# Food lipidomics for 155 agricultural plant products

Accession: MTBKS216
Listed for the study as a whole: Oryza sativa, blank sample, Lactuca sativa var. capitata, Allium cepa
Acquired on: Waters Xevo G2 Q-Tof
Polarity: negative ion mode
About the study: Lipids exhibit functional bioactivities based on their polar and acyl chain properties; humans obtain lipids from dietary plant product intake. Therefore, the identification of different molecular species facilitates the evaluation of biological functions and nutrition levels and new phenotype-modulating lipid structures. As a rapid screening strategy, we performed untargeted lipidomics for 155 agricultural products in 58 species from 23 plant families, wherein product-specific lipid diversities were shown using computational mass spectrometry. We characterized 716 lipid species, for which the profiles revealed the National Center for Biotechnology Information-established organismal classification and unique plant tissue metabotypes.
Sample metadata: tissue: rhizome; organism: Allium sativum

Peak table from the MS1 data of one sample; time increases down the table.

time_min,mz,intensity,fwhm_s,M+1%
13.24,102.948,2.1e2,1,-
13.24,152.046,1.8e2,2,-
13.25,132.867,2.9e2,6,-
13.25,320.714,3.3e2,6,-
13.27,189.856,4.3e2,3,-
13.27,141.863,2.9e2,3,-
13.27,121.044,2.2e2,2,-
13.28,221.842,1.7e2,6,-
13.28,146.963,1.9e2,3,-
13.28,168.883,2.8e2,2,-
13.28,137.005,2.0e2,2,-
13.30,214.883,2.8e2,3,-
13.30,166.909,2.2e2,2,-
13.30,288.756,1.1e2,2,-
13.31,210.949,2.2e2,3,-
13.31,122.036,1.3e2,3,-
13.32,141.868,3.7e2,2,-
13.32,143.865,3.6e2,2,-
13.32,122.893,1.3e2,2,-
13.32,160.844,4.0e2,2,-
13.32,182.921,3.4e2,3,-
13.32,144.884,2.1e2,2,-
13.33,102.948,1.0e2,3,-
13.33,142.882,1.7e2,6,-
13.33,148.049,1.2e2,4,-
13.34,288.756,1.6e2,1,-
13.34,136.867,1.5e2,1,-
13.34,107.026,3.3e2,3,-
13.35,146.961,1.1e2,3,-
13.35,320.720,3.4e2,9,-
13.35,146.968,3.0e2,2,-
13.35,219.844,2.6e2,1,-
13.35,168.890,2.4e2,4,-
13.35,216.877,2.1e2,1,-
13.36,187.861,4.8e2,5,-
13.36,141.871,4.5e2,3,-
13.36,276.740,2.3e2,2,-
13.36,164.841,1.4e2,2,-
13.36,107.022,1.8e2,4,-
13.37,132.869,3.3e2,2,-
